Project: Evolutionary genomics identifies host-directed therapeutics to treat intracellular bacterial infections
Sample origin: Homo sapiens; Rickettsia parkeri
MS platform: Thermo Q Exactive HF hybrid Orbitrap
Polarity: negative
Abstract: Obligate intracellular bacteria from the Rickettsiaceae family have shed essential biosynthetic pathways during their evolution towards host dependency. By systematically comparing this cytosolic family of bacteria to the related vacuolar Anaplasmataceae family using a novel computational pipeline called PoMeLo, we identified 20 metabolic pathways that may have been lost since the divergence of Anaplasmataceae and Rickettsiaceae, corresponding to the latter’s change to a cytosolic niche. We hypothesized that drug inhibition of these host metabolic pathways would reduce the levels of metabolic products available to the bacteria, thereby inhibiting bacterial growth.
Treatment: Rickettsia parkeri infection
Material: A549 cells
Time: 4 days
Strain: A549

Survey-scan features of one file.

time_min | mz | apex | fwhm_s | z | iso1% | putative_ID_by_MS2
1.06 | 271.2279 | 1.1e7 | 7 | 1 | 18 | C16H31O3-
1.07 | 621.3052 | 2.0e6 | 3 | 1 | 35 | LPI 20:3, C29H51O12P [M-H]-
1.11 | 526.2577 | 2.4e6 | 3 | 1 | 28 |
1.12 | 538.3153 | 2.0e6 | 4 | 1 | 29 |
1.13 | 552.3310 | 2.1e6 | 3 | 1 | 31 |
1.13 | 567.2859 | 2.0e6 | 4 | 1 | 34 |
1.14 | 485.2826 | 2.6e8 | 3 | 1 | 32 |
1.14 | 569.3151 | 6.7e6 | 3 | 1 | 37 |
1.14 | 547.2836 | 3.7e6 | 3 | 1 | 37 |
1.14 | 578.3157 | 2.2e6 | 4 | 1 | 54 |
1.15 | 570.2609 | 2.3e6 | 4 | 1 | 38 |
1.18 | 297.2434 | 2.9e6 | 9 | - | - | C18H33O3-
1.19 | 524.2785 | 2.9e6 | 3 | 1 | 28 |
1.23 | 502.2580 | 2.2e6 | 3 | 1 | 26 |
1.23 | 339.1998 | 2.9e6 | 5 | 1 | 21 |
1.24 | 500.2787 | 9.8e6 | 3 | 1 | 28 |
1.27 | 478.2577 | 2.4e6 | 3 | 1 | 26 |
1.36 | 552.2739 | 6.1e6 | 3 | 1 | 33 |
1.42 | 528.2735 | 3.2e7 | 3 | 1 | 27 |
1.42 | 273.1895 | 3.1e6 | 3 | 1 | 15 |
1.48 | 504.2736 | 1.8e6 | 3 | 1 | 27 |
1.48 | 554.3467 | 3.8e6 | 3 | 1 | 31 |
1.49 | 540.3312 | 3.2e6 | 3 | 1 | 29 | LPC 16:0, C24H50NO7P [M+HCOO]-
1.50 | 473.2826 | 5.4e6 | 3 | 1 | 31 | C28H42O4P-
1.63 | 554.3465 | 1.0e7 | 3 | 1 | 32 |
1.63 | 540.3310 | 8.2e6 | 3 | 1 | 28 |
1.65 | 502.2941 | 4.2e6 | 3 | 1 | 30 |
1.65 | 299.2014 | 2.5e6 | 3 | 1 | 24 |
1.66 | 599.3206 | 9.6e6 | 3 | 1 | 32 | LPI 18:0, C27H53O12P [M-H]-
1.66 | 580.3623 | 8.0e6 | 4 | 1 | 34 |
1.66 | 566.3465 | 6.5e6 | 4 | 1 | 31 | LPC 18:1, C26H52NO7P [M+HCOO]-
1.66 | 299.2589 | 4.3e6 | 8 | 1 | 19 | C18H35O3-
1.66 | 452.2783 | 6.0e6 | 3 | 1 | 25 |
1.66 | 524.2994 | 2.3e6 | 4 | 1 | 25 |
1.70 | 478.2938 | 5.9e6 | 4 | 1 | 27 |
1.70 | 301.2171 | 2.2e6 | 4 | 1 | 26 |
1.75 | 554.2893 | 2.3e6 | 3 | 1 | 33 |
1.77 | 390.2685 | 1.8e6 | 3 | 1 | 23 |
1.78 | 587.4066 | 6.7e6 | 3 | 1 | 28 |
1.79 | 573.3908 | 5.2e6 | 3 | 1 | 30 |
1.80 | 566.3469 | 1.8e6 | 6 | 1 | 37 | LPC 18:1, C26H52NO7P [M+HCOO]-
1.80 | 580.3627 | 2.4e6 | 5 | 1 | 32 |
1.82 | 485.3380 | 4.6e6 | 4 | 1 | 28 |
1.85 | 478.2940 | 5.5e6 | 5 | 1 | 26 |
1.85 | 227.2012 | 3.4e7 | 3 | 1 | 15 |
1.86 | 538.3518 | 2.8e6 | 3 | 1 | 33 | C26H53NO8P-
1.86 | 524.3361 | 2.3e6 | 3 | 1 | 28 |
1.88 | 530.2892 | 1.1e7 | 3 | 1 | 29 |
1.90 | 608.3576 | 2.7e6 | 4 | 1 | 33 | C29H55NO10P-
1.90 | 594.3420 | 2.1e6 | 4 | 1 | 31 |
1.91 | 277.2172 | 5.7e6 | 4 | 1 | 19 |
1.93 | 436.2833 | 4.0e7 | 3 | 1 | 23 |
1.93 | 540.3675 | 5.8e6 | 3 | 1 | 33 |
1.93 | 526.3518 | 5.1e6 | 3 | 1 | 28 |
1.94 | 801.9850 | 1.8e6 | 4 | 1 | 24 |
1.96 | 506.2888 | 1.1e7 | 4 | 1 | 28 | C24H45NO8P-
1.97 | 327.2329 | 2.7e7 | 3 | 1 | 25 |
1.98 | 438.2993 | 2.8e6 | 3 | 1 | 27 |
2.10 | 462.2993 | 4.7e6 | 4 | 1 | 25 |
2.15 | 253.2172 | 1.6e7 | 4 | 1 | 18 |
2.21 | 303.2329 | 3.7e7 | 3 | 1 | 21 | C20H32O2 [M-H]-
2.32 | 241.2171 | 2.5e6 | 3 | 1 | 19 |
2.43 | 329.2488 | 2.2e6 | 3 | 1 | 24 |
2.50 | 582.3783 | 5.7e6 | 3 | 1 | 33 |
2.50 | 568.3625 | 4.5e6 | 3 | 1 | 33 | LPC 18:0, C26H54NO7P [M+HCOO]-
2.53 | 279.2328 | 1.5e7 | 4 | 1 | 21 |
2.53 | 329.2485 | 7.4e6 | 4 | 1 | 25 | C22H34O2 [M-H]-
2.56 | 480.3094 | 2.1e7 | 3 | 1 | 27 |
2.72 | 305.2485 | 6.3e6 | 4 | 1 | 23 |
2.81 | 355.2640 | 3.9e6 | 3 | 1 | 25 |
2.81 | 389.2908 | 3.0e6 | 3 | 1 | 22 |
2.81 | 566.3827 | 1.9e6 | 3 | 1 | 38 |
2.83 | 255.2327 | 1.3e8 | 3 | 1 | 18 |
2.83 | 337.2358 | 2.0e6 | 3 | 1 | 22 |
2.84 | 293.1756 | 3.0e6 | 5 | - | - | C17H25O4-
2.85 | 387.2515 | 2.8e6 | 3 | 1 | 27 |
2.86 | 305.2484 | 1.6e8 | 3 | 1 | 23 |
2.86 | 425.2907 | 3.5e6 | 3 | 1 | 40 |
2.87 | 439.3063 | 7.8e6 | 3 | 1 | 26 |
2.87 | 415.2618 | 3.5e6 | 3 | 1 | 24 |
2.87 | 568.3986 | 1.8e6 | 3 | - | - |
2.88 | 339.2326 | 2.5e6 | 3 | 1 | 33 |
2.89 | 464.3143 | 2.2e7 | 4 | 1 | 26 |
2.97 | 391.2627 | 3.0e6 | 3 | 1 | 23 |
2.97 | 415.3064 | 8.5e6 | 3 | 1 | 27 |
2.97 | 401.2905 | 3.9e6 | 3 | 1 | 25 |
3.00 | 331.2642 | 7.0e6 | 5 | 1 | 26 |
3.01 | 293.2485 | 1.9e6 | 3 | - | - |
3.01 | 281.2484 | 2.0e8 | 4 | 1 | 20 |
3.01 | 613.5236 | 2.2e6 | 5 | 1 | 49 |
3.02 | 363.2516 | 3.6e6 | 4 | 1 | 24 |
3.02 | 563.5044 | 2.8e6 | 3 | 1 | 48 |
3.04 | 394.2627 | 1.8e6 | 12 | 1 | 28 |
3.05 | 534.3026 | 2.3e6 | 3 | 1 | 26 |
3.09 | 533.2919 | 2.0e6 | 3 | - | - |
3.09 | 953.5989 | 3.2e6 | 3 | 1 | 46 |
3.10 | 465.3043 | 2.2e8 | 3 | 1 | 30 |
3.10 | 931.6181 | 5.6e6 | 2 | 1 | 67 | C54H91O8S2-
3.10 | 331.2643 | 4.0e6 | 3 | 1 | 27 |
3.11 | 547.3079 | 3.4e6 | 4 | 1 | 36 |
3.12 | 319.2642 | 7.3e6 | 2 | 1 | 21 |
3.13 | 584.2999 | 2.1e6 | 2 | 1 | 32 |
3.18 | 307.2644 | 2.3e7 | 6 | 1 | 25 |
3.21 | 269.2487 | 3.6e6 | 3 | 1 | 18 |
3.22 | 357.2801 | 2.1e6 | 2 | 1 | 24 |
3.24 | 377.2729 | 3.9e6 | 59 | - | - |
3.27 | 472.3469 | 2.5e6 | 3 | 1 | 29 |
3.31 | 295.2642 | 2.4e6 | 5 | 1 | 18 |
3.39 | 333.2799 | 1.9e7 | 3 | 1 | 26 |
3.47 | 417.3224 | 4.2e6 | 3 | 1 | 26 |
3.47 | 477.3588 | 1.8e6 | 3 | 1 | 31 |
3.48 | 718.2148 | 4.1e6 | 3 | 1 | 23 |
3.49 | 492.3460 | 1.4e7 | 3 | 1 | 30 |
3.49 | 365.2672 | 5.8e6 | 3 | 1 | 20 |
3.49 | 394.2630 | 3.0e6 | 4 | 1 | 18 |
3.49 | 491.3598 | 3.0e6 | 4 | - | - |
3.49 | 490.3211 | 2.1e6 | 3 | 1 | 36 |
3.49 | 468.3152 | 1.8e6 | 3 | 1 | 33 |
3.50 | 283.2642 | 2.8e8 | 3 | 1 | 21 |
3.50 | 391.2887 | 1.1e7 | 46 | 1 | 22 |
3.50 | 567.5363 | 5.3e6 | 2 | 1 | 43 | C36H71O4-
3.50 | 293.1758 | 4.9e6 | 3 | 1 | 21 | C17H25O4-
3.50 | 615.5397 | 4.1e6 | 3 | 1 | 57 |
3.50 | 367.2440 | 2.5e6 | 4 | - | - |
3.50 | 508.3497 | 2.1e6 | 6 | 1 | 22 |
3.57 | 309.2800 | 2.4e7 | 4 | 1 | 23 |
3.57 | 359.2957 | 2.7e6 | 3 | 1 | 27 |
3.62 | 765.4726 | 2.9e6 | 3 | 1 | 43 |
3.65 | 865.5042 | 6.2e7 | 3 | 1 | 57 |
3.65 | 474.3622 | 5.6e6 | 3 | 1 | 30 |
3.65 | 385.3112 | 2.0e6 | 2 | 1 | 28 |
3.66 | 500.3783 | 1.8e6 | 3 | 1 | 29 |
3.66 | 947.5073 | 1.7e6 | 3 | 1 | 56 |
3.68 | 791.4885 | 1.9e7 | 5 | 1 | 51 |
3.72 | 335.2957 | 6.5e6 | 3 | 1 | 24 |
3.76 | 717.4725 | 5.0e6 | 6 | 1 | 44 | PG 32:2, C38H71O10P [M-H]-
3.76 | 867.5199 | 2.7e6 | 3 | 1 | 55 | PG 44:11, C50H77O10P [M-H]-
3.77 | 383.3532 | 2.6e6 | 10 | - | - | C24H47O3-
3.78 | 841.5041 | 4.9e6 | 4 | 1 | 54 | PG 42:10, C48H75O10P [M-H]-
3.79 | 817.5043 | 2.3e7 | 4 | 1 | 51 |
3.79 | 843.5178 | 2.8e6 | 3 | 1 | 45 |
3.83 | 746.2465 | 4.1e6 | 3 | 1 | 35 |
3.86 | 607.4225 | 2.8e6 | 3 | 1 | 37 |
3.86 | 562.3882 | 2.4e6 | 4 | 1 | 40 |
3.87 | 805.4888 | 5.7e6 | 4 | 1 | 46 | PI 32:2, C41H75O13P [M-H]-
3.88 | 743.4884 | 6.9e6 | 8 | 1 | 46 | PG 34:3, C40H73O10P [M-H]-
3.88 | 361.3113 | 2.2e6 | 4 | 1 | 32 |
3.89 | 867.5199 | 1.8e7 | 3 | 1 | 54 | PG 44:11, C50H77O10P [M-H]-
3.92 | 843.5199 | 8.5e6 | 3 | 1 | 52 | C48H76O10P-
3.92 | 855.5073 | 2.5e6 | 8 | 1 | 51 | PI 36:5, C45H77O13P [M-H]-
3.95 | 731.5358 | 1.8e6 | 3 | 1 | 43 |
3.95 | 769.5038 | 6.5e6 | 11 | 1 | 45 | PG 36:4, C42H75O10P [M-H]-
3.99 | 717.4727 | 2.1e6 | 4 | 1 | 48 |
4.00 | 793.5042 | 2.2e7 | 3 | 1 | 48 |
4.00 | 869.5355 | 2.8e6 | 4 | 1 | 51 | PG 44:10, C50H79O10P [M-H]-
4.05 | 719.4880 | 1.0e7 | 3 | 1 | 45 | PG 32:1, C38H73O10P [M-H]-
4.06 | 1354.7849 | 6.4e6 | 3 | 1 | 75 |
4.06 | 387.3270 | 3.3e6 | 3 | 1 | 30 |
4.07 | 819.5199 | 1.0e8 | 4 | 1 | 52 |
4.10 | 1151.7068 | 1.2e7 | 4 | 1 | 66 |
4.12 | 311.2956 | 8.1e6 | 3 | 1 | 21 |
4.12 | 745.5041 | 3.4e7 | 7 | 1 | 47 | PG 34:2, C40H75O10P [M-H]-
4.13 | 502.3940 | 1.8e6 | 4 | 1 | 33 |
4.16 | 845.5354 | 1.5e7 | 4 | 1 | 55 | PG 42:8, C48H79O10P [M-H]-
4.17 | 869.5354 | 2.9e6 | 4 | 1 | 50 | PG 44:10, C50H79O10P [M-H]-
4.17 | 831.5048 | 8.9e6 | 4 | 1 | 52 | PI 34:3, C43H77O13P [M-H]-
4.19 | 834.5876 | 1.8e6 | 4 | 1 | 53 |
4.20 | 881.5204 | 4.8e6 | 7 | 1 | 51 | PI 38:6, C47H79O13P [M-H]-
4.20 | 580.2154 | 5.8e6 | 3 | 1 | 25 |
4.21 | 337.3114 | 6.8e6 | 6 | 1 | 29 |
4.25 | 771.5194 | 3.8e7 | 5 | 1 | 49 |
4.25 | 807.5043 | 1.1e7 | 4 | 1 | 46 | PI 32:1, C41H77O13P [M-H]-
4.25 | 795.5196 | 8.0e6 | 9 | 1 | 49 | PG 38:5, C44H77O10P [M-H]-
4.25 | 907.5360 | 5.3e6 | 4 | 1 | 50 | PI 40:7, C49H81O13P [M-H]-
4.25 | 774.2774 | 4.8e6 | 3 | 1 | 33 |
4.28 | 363.3270 | 5.8e6 | 4 | 1 | 27 |
4.30 | 857.5200 | 3.8e7 | 4 | 1 | 51 | PI 36:4, C45H79O13P [M-H]-
4.31 | 833.5203 | 4.0e7 | 9 | 1 | 48 | PI 34:2, C43H79O13P [M-H]-
4.31 | 449.3126 | 3.3e6 | 52 | 1 | 35 |
4.34 | 782.4992 | 2.8e6 | 4 | 1 | 43 |
4.35 | 463.3284 | 5.4e6 | 55 | - | - |
4.36 | 821.5355 | 1.6e7 | 6 | 1 | 53 | PG 40:6, C46H79O10P [M-H]-
4.37 | 883.5358 | 6.9e7 | 5 | 1 | 53 | PI 38:5, C47H81O13P [M-H]-
4.37 | 732.4834 | 2.4e7 | 5 | 1 | 40 | PS 32:1, C38H72NO10P [M-H]-
4.37 | 719.4884 | 3.9e6 | 5 | 1 | 37 | PG 32:1, C38H73O10P [M-H]-
4.37 | 464.3305 | 1.9e6 | 36 | - | - |
4.41 | 797.5352 | 1.8e7 | 5 | 1 | 49 | PG 38:4, C44H79O10P [M-H]-
4.41 | 719.5356 | 1.6e7 | 4 | 1 | 47 |
4.41 | 808.5149 | 4.2e6 | 6 | 1 | 52 | PS 38:5, C44H76NO10P [M-H]-
4.42 | 733.5513 | 2.4e7 | 4 | 1 | 43 |
4.42 | 845.5198 | 3.2e6 | 4 | 1 | 49 |
4.42 | 564.4037 | 2.1e6 | 4 | 1 | 40 |
4.44 | 758.4988 | 2.2e7 | 6 | 1 | 45 | PS 34:2, C40H74NO10P [M-H]-
4.44 | 745.5040 | 1.2e7 | 5 | 1 | 50 | PG 34:2, C40H75O10P [M-H]-
4.44 | 721.5036 | 3.8e6 | 4 | - | - | PG 32:0, C38H75O10P [M-H]-
4.45 | 754.2970 | 6.1e6 | 8 | 1 | 32 |
4.47 | 809.5359 | 1.9e6 | 3 | 1 | 55 |
4.48 | 871.5357 | 6.0e6 | 4 | 1 | 49 | PI 37:4, C46H81O13P [M-H]-
4.48 | 786.5315 | 2.5e6 | 13 | - | - | PC 32:3, C40H74NO8P [M+CH3COO]-
4.49 | 823.5509 | 5.8e6 | 6 | 1 | 50 | PG 40:5, C46H81O10P [M-H]-
4.49 | 784.5146 | 4.3e6 | 19 | 1 | 42 | PS 36:3, C42H76NO10P [M-H]-
4.50 | 736.5149 | 1.4e7 | 4 | 1 | 45 | PC 28:0, C36H72NO8P [M+CH3COO]-
4.50 | 722.4992 | 9.8e6 | 4 | 1 | 42 | PC 28:0, C36H72NO8P [M+HCOO]-
4.50 | 847.5508 | 7.7e6 | 5 | 1 | 54 | PG 42:7, C48H81O10P [M-H]-
4.52 | 747.5198 | 3.4e7 | 4 | - | - | PG 34:1, C40H77O10P [M-H]-
4.52 | 759.5665 | 2.0e7 | 4 | 1 | 48 |
4.53 | 745.5516 | 1.4e7 | 4 | 1 | 43 | SM 34:2;O2, C39H77N2O6P [M+HCOO]-
4.56 | 754.2970 | 4.7e6 | 4 | 1 | 41 |
4.56 | 843.5406 | 2.0e6 | 4 | 1 | 57 |
4.59 | 773.5350 | 8.0e7 | 6 | 1 | 47 | PG 36:2, C42H79O10P [M-H]-
4.62 | 869.5564 | 4.0e6 | 4 | 1 | 51 |
4.62 | 740.5480 | 1.0e7 | 4 | 1 | 42 |
4.62 | 811.5518 | 2.3e6 | 5 | - | - |
4.64 | 812.5484 | 3.5e6 | 5 | 1 | 43 |
4.64 | 645.4509 | 2.3e6 | 8 | - | - | PA 32:1, C35H67O8P [M-H]-
4.65 | 810.5301 | 2.1e6 | 5 | - | - |
4.65 | 718.5039 | 1.9e6 | 4 | 1 | 43 |
4.68 | 859.5358 | 9.3e7 | 4 | 1 | 52 | PI 36:3, C45H81O13P [M-H]-
4.68 | 762.5304 | 3.2e7 | 9 | 1 | 47 |
4.68 | 799.5509 | 2.3e7 | 5 | 1 | 53 | PG 38:3, C44H81O10P [M-H]-
4.68 | 748.5149 | 2.1e7 | 10 | 1 | 43 | PC 30:1, C38H74NO8P [M+HCOO]-
4.70 | 909.5515 | 8.2e6 | 4 | 1 | 52 | PI 40:6, C49H83O13P [M-H]-
4.71 | 824.5517 | 2.1e6 | 8 | - | - |
4.73 | 747.5672 | 7.3e6 | 4 | 1 | 47 |
4.73 | 733.5515 | 4.2e6 | 4 | 1 | 45 | SM 33:1;O2, C38H77N2O6P [M+HCOO]-
4.73 | 754.2971 | 2.5e6 | 4 | 1 | 34 |
4.73 | 838.5612 | 1.9e6 | 4 | 1 | 47 |
4.74 | 834.5309 | 4.2e6 | 4 | - | - |
4.74 | 802.3086 | 2.6e6 | 4 | 1 | 38 |
4.76 | 771.5300 | 3.6e6 | 8 | 1 | 43 |
4.76 | 788.5462 | 4.1e7 | 4 | 1 | 46 | PC 32:2, C40H76NO8P [M+CH3COO]-
4.76 | 835.5359 | 3.1e7 | 4 | 1 | 45 |
4.76 | 775.5339 | 1.3e7 | 4 | 1 | 25 |
4.78 | 608.2470 | 1.1e7 | 4 | 1 | 27 |
4.82 | 339.3267 | 6.4e6 | 4 | 1 | 24 |
4.82 | 885.5516 | 1.9e8 | 5 | 1 | 53 | PI 38:4, C47H83O13P [M-H]-
4.82 | 861.5514 | 3.7e7 | 8 | 1 | 50 | PI 36:2, C45H83O13P [M-H]-
4.85 | 365.3423 | 1.7e7 | 4 | 1 | 29 |
4.86 | 911.5672 | 6.4e6 | 8 | 1 | 53 | PI 40:5, C49H85O13P [M-H]-
4.86 | 736.4936 | 5.0e6 | 4 | 1 | 44 | PE 36:5, C41H72NO8P [M-H]-
4.88 | 810.5305 | 1.3e7 | 4 | 1 | 57 |
4.88 | 1496.0439 | 2.5e6 | 4 | 1 | 95 |
4.88 | 747.5196 | 3.5e7 | 4 | 1 | 47 |
4.88 | 825.5655 | 2.2e6 | 8 | - | - | PG 40:4, C46H83O10P [M-H]-
4.91 | 760.5146 | 4.1e7 | 6 | 1 | 44 | PS 34:1, C40H76NO10P [M-H]-
4.91 | 686.4776 | 4.6e6 | 4 | 1 | 40 |
4.92 | 391.3583 | 4.9e6 | 4 | 1 | 31 |
4.94 | 801.5498 | 3.1e6 | 12 | - | - |
4.94 | 824.5462 | 2.3e6 | 4 | - | - |
4.96 | 845.5563 | 2.4e6 | 4 | 1 | 46 |
4.96 | 873.5511 | 2.7e7 | 4 | 1 | 53 | PI 37:3, C46H83O13P [M-H]-
4.97 | 773.5347 | 4.1e6 | 8 | - | - |
4.99 | 786.5302 | 2.9e7 | 12 | - | - | PS 36:2, C42H78NO10P [M-H]-
5.00 | 777.5521 | 2.2e6 | 6 | 1 | 25 |
5.01 | 871.5716 | 4.7e6 | 4 | 1 | 48 |
5.02 | 899.5666 | 4.3e6 | 6 | 1 | 52 | PI 39:4, C48H85O13P [M-H]-
5.05 | 761.5819 | 8.9e7 | 4 | 1 | 46 |
5.05 | 747.5668 | 5.4e7 | 5 | 1 | 45 |
5.05 | 1464.1509 | 3.8e6 | 4 | 1 | 95 |
5.05 | 1450.1325 | 1.9e6 | 4 | 1 | 95 |
5.06 | 687.5424 | 4.8e6 | 5 | 1 | 45 |
5.07 | 744.5671 | 5.8e6 | 5 | 1 | 52 |
5.11 | 505.3752 | 1.6e7 | 3 | 1 | 32 |
5.11 | 491.3594 | 6.3e6 | 3 | 1 | 40 |
5.11 | 911.5664 | 3.1e7 | 3 | 1 | 53 | PI 40:5, C49H85O13P [M-H]-
5.11 | 750.5309 | 1.8e7 | 4 | 1 | 42 |
5.12 | 764.5457 | 2.6e7 | 4 | 1 | 43 | PC 30:0, C38H76NO8P [M+CH3COO]-
5.12 | 705.5081 | 1.4e7 | 2 | 1 | 42 |
5.12 | 773.5347 | 7.7e6 | 3 | - | - |
5.12 | 839.5825 | 3.3e6 | 2 | - | - |
5.13 | 861.5507 | 6.1e8 | 3 | 1 | 50 | PI 36:2, C45H83O13P [M-H]-
5.13 | 801.5664 | 1.4e8 | 5 | 1 | 51 | PG 38:2, C44H83O10P [M-H]-
5.13 | 221.8923 | 1.4e7 | 5 | 2 | 17 |
5.13 | 222.1431 | 7.3e6 | 5 | - | - |
5.13 | 309.1737 | 1.9e6 | 4 | - | - |
5.13 | 887.5664 | 1.6e9 | 5 | 1 | 54 | PI 38:3, C47H85O13P [M-H]-
5.13 | 221.8993 | 1.1e7 | 3 | 2 | 18 |
5.13 | 222.1500 | 6.6e6 | 3 | - | - |
5.13 | 794.5338 | 3.3e6 | 4 | - | - |
5.13 | 859.5328 | 2.6e6 | 4 | - | - |
5.14 | 301.7920 | 1.1e7 | 4 | - | - |
5.14 | 821.5554 | 5.2e6 | 4 | - | - |
5.14 | 888.4669 | 5.0e6 | 5 | - | - |
5.14 | 888.0373 | 3.9e6 | 3 | 1 | 78 |
5.14 | 766.5503 | 3.7e6 | 4 | - | - |
5.14 | 728.5235 | 1.8e6 | 4 | - | - |
5.15 | 774.5297 | 1.1e8 | 4 | 1 | 39 | PS 35:1, C41H78NO10P [M-H]-
5.15 | 871.5716 | 5.5e7 | 3 | 1 | 49 |
5.15 | 836.5451 | 4.8e7 | 3 | 1 | 55 | PS 40:5, C46H80NO10P [M-H]-
5.15 | 847.5715 | 3.3e7 | 3 | 1 | 48 |
5.15 | 899.5662 | 3.1e7 | 4 | 1 | 53 | PI 39:4, C48H85O13P [M-H]-
5.15 | 885.5492 | 1.7e7 | 4 | 1 | 52 | PI 38:4, C47H83O13P [M-H]-
5.15 | 885.5906 | 4.6e6 | 3 | 1 | 80 |
5.15 | 859.5724 | 3.8e6 | 4 | 1 | 70 |
5.15 | 784.5143 | 3.6e6 | 3 | - | - |
5.15 | 744.5223 | 3.3e6 | 3 | - | - |
5.15 | 715.4941 | 2.9e6 | 5 | - | - |
5.15 | 610.4880 | 2.8e6 | 3 | - | - |
5.15 | 703.5486 | 2.7e6 | 3 | - | - |
5.15 | 937.5811 | 2.5e6 | 4 | - | - |
5.15 | 835.5339 | 2.5e6 | 5 | - | - |
5.15 | 860.5350 | 2.4e6 | 2 | - | - |
5.15 | 834.5296 | 2.2e6 | 3 | - | - |
5.15 | 812.5456 | 3.5e8 | 3 | 1 | 50 |
5.15 | 913.5820 | 2.7e8 | 4 | 1 | 53 | PI 40:4, C49H87O13P [M-H]-
5.15 | 786.5298 | 2.1e8 | 3 | 1 | 48 | PS 36:2, C42H78NO10P [M-H]-
5.15 | 760.5142 | 1.7e8 | 3 | 1 | 41 | PS 34:1, C40H76NO10P [M-H]-
5.15 | 875.5664 | 4.8e7 | 3 | 1 | 60 | PI 37:2, C46H85O13P [M-H]-
5.15 | 746.5351 | 4.7e7 | 3 | 1 | 50 |
5.15 | 720.4981 | 3.8e7 | 3 | 1 | 40 |
5.15 | 810.5299 | 3.4e7 | 3 | 1 | 44 |
5.15 | 712.4927 | 2.7e7 | 3 | 1 | 51 | C39H72NO8P [M-H]-
5.15 | 673.4813 | 1.7e7 | 3 | 1 | 49 |
5.15 | 659.5141 | 1.5e7 | 3 | 1 | 48 |
5.15 | 824.5450 | 1.4e7 | 3 | 1 | 51 | C45H79NO10P-
5.15 | 700.4935 | 8.5e6 | 3 | 1 | 30 | PE 33:2, C38H72NO8P [M-H]-
5.15 | 840.5775 | 6.6e6 | 5 | 1 | 41 |
5.15 | 265.1477 | 6.4e6 | 4 | - | - |
5.15 | 850.5585 | 5.9e6 | 4 | 1 | 56 |
5.15 | 339.1997 | 4.5e6 | 4 | - | - |
5.15 | 670.4824 | 4.1e6 | 2 | - | - |
5.15 | 758.4976 | 3.8e6 | 2 | - | - |
5.15 | 888.0547 | 3.3e6 | 4 | - | - |
5.15 | 377.2729 | 2.9e6 | 2 | - | - |
5.15 | 297.1528 | 2.8e6 | 3 | - | - |
5.15 | 731.5240 | 2.7e6 | 3 | - | - |
5.15 | 228.3967 | 2.6e6 | 4 | - | - |
5.15 | 925.5816 | 2.4e6 | 4 | - | - |
5.15 | 228.4027 | 2.4e6 | 3 | - | - |
5.16 | 800.5462 | 3.5e7 | 4 | - | - | PS 37:2, C43H80NO10P [M-H]-
5.16 | 738.5091 | 1.3e7 | 3 | 1 | 52 | PE 36:4, C41H74NO8P [M-H]-
5.16 | 759.5196 | 9.3e6 | 5 | - | - |
5.16 | 311.1684 | 8.1e6 | 4 | - | - | C17H27O3S-
5.16 | 325.1841 | 7.9e6 | 4 | - | - |
5.16 | 391.2884 | 5.6e6 | 3 | - | - |
5.16 | 699.4973 | 4.1e6 | 2 | - | - |
5.16 | 798.5298 | 2.8e6 | 4 | - | - |
5.16 | 758.5356 | 2.1e6 | 3 | - | - |
5.16 | 733.5031 | 1.9e6 | 3 | - | - |
5.17 | 707.5239 | 8.6e7 | 3 | 1 | 43 |
5.17 | 838.5592 | 2.3e7 | 3 | 1 | 57 |
5.17 | 826.5614 | 1.4e7 | 3 | - | - |
5.17 | 799.5508 | 7.0e6 | 2 | - | - | PG 38:3, C44H81O10P [M-H]-
5.17 | 796.5500 | 5.8e6 | 2 | 1 | 64 |
5.17 | 772.5502 | 4.9e6 | 2 | - | - |
5.17 | 702.5444 | 4.7e6 | 4 | - | - |
5.17 | 589.4513 | 3.2e6 | 3 | - | - |
5.17 | 827.5824 | 2.4e7 | 3 | 1 | 45 | PG 40:3, C46H85O10P [M-H]-
5.17 | 733.5397 | 4.9e6 | 1 | - | - |
5.21 | 1522.1059 | 3.2e6 | 3 | 1 | 95 |
5.21 | 716.5245 | 2.2e6 | 4 | 1 | 49 |
5.22 | 888.6726 | 2.3e6 | 4 | - | - |
5.22 | 1508.0907 | 1.8e6 | 5 | 1 | 89 |
5.23 | 774.5518 | 3.4e6 | 4 | - | - |
5.25 | 568.4947 | 4.7e6 | 4 | 1 | 39 |
5.25 | 762.5088 | 2.8e6 | 4 | 1 | 44 |
5.26 | 554.4791 | 2.2e6 | 4 | 1 | 49 |
5.27 | 682.2836 | 1.8e6 | 3 | 1 | 29 |
5.28 | 840.5763 | 7.9e6 | 5 | 1 | 50 |
5.28 | 763.5978 | 6.7e6 | 4 | 1 | 46 |
5.28 | 749.5824 | 4.0e6 | 4 | 1 | 42 | SM 34:0;O2, C39H81N2O6P [M+HCOO]-
5.28 | 827.5651 | 2.3e6 | 2 | - | - |
5.30 | 875.5662 | 4.3e6 | 11 | 1 | 51 | PI 37:2, C46H85O13P [M-H]-
5.31 | 790.5611 | 1.1e8 | 5 | 1 | 48 |
5.31 | 776.5457 | 6.1e7 | 5 | 1 | 47 |
5.31 | 812.5457 | 4.1e7 | 3 | 1 | 49 |
5.31 | 720.4982 | 3.5e7 | 3 | 1 | 46 |
5.31 | 838.5609 | 1.3e7 | 4 | 1 | 50 |
5.31 | 773.5464 | 1.2e7 | 4 | 1 | 32 |
5.31 | 760.5145 | 1.0e7 | 4 | 1 | 40 | PS 34:1, C40H76NO10P [M-H]-
5.31 | 786.5302 | 9.4e6 | 4 | 1 | 51 | PS 36:2, C42H78NO10P [M-H]-
5.31 | 799.5615 | 5.0e6 | 11 | - | - |
5.31 | 1548.1194 | 2.7e6 | 7 | 1 | 77 |
5.31 | 716.5241 | 2.3e6 | 4 | - | - |
5.31 | 662.4772 | 2.3e6 | 3 | 1 | 30 | C35H70NO8P [M-H]-
5.31 | 810.5297 | 2.1e6 | 4 | 1 | 54 |
5.31 | 800.5497 | 1.9e6 | 4 | - | - |
5.31 | 772.5510 | 1.9e6 | 4 | - | - |
5.32 | 774.5321 | 1.8e6 | 5 | 1 | 66 |
5.32 | 738.5090 | 9.3e6 | 4 | 1 | 42 |
5.32 | 746.5114 | 7.0e6 | 3 | 1 | 57 |
5.32 | 866.5928 | 4.0e6 | 6 | 1 | 51 |
5.32 | 1508.0885 | 1.9e6 | 4 | 1 | 71 |
5.33 | 826.5611 | 4.6e6 | 8 | 1 | 52 |
5.33 | 1522.1036 | 3.1e6 | 4 | 1 | 98 |
5.34 | 863.5665 | 4.3e7 | 4 | 1 | 51 | PI 36:1, C45H85O13P [M-H]-
5.34 | 758.5795 | 3.5e6 | 4 | 1 | 50 |
5.34 | 852.5769 | 2.5e6 | 6 | 1 | 45 | PC 38:5, C46H82NO8P [M+HCOO]-
5.37 | 594.5107 | 6.0e6 | 4 | 1 | 44 | C36H68NO5-
5.37 | 580.4949 | 3.8e6 | 4 | 1 | 39 |
5.38 | 802.5613 | 2.8e7 | 12 | 1 | 49 | PC 34:2, C42H80NO8P [M+HCOO]-
5.38 | 689.4961 | 5.0e6 | 6 | - | - |
5.39 | 816.5770 | 4.9e7 | 11 | 1 | 46 | PC 34:2, C42H80NO8P [M+CH3COO]-
5.40 | 901.5823 | 1.8e7 | 5 | 1 | 54 | PI 39:3, C48H87O13P [M-H]-
5.40 | 1546.1048 | 2.2e6 | 4 | 1 | 108 |
5.40 | 788.5459 | 1.5e8 | 6 | 1 | 47 |
5.43 | 748.5517 | 2.2e6 | 4 | 1 | 42 |
5.43 | 738.5090 | 2.2e7 | 4 | 1 | 43 | PE 36:4, C41H74NO8P [M-H]-
5.43 | 636.2779 | 1.8e7 | 4 | 1 | 32 |
5.45 | 889.5824 | 3.3e7 | 6 | 1 | 50 | PI 38:2, C47H87O13P [M-H]-
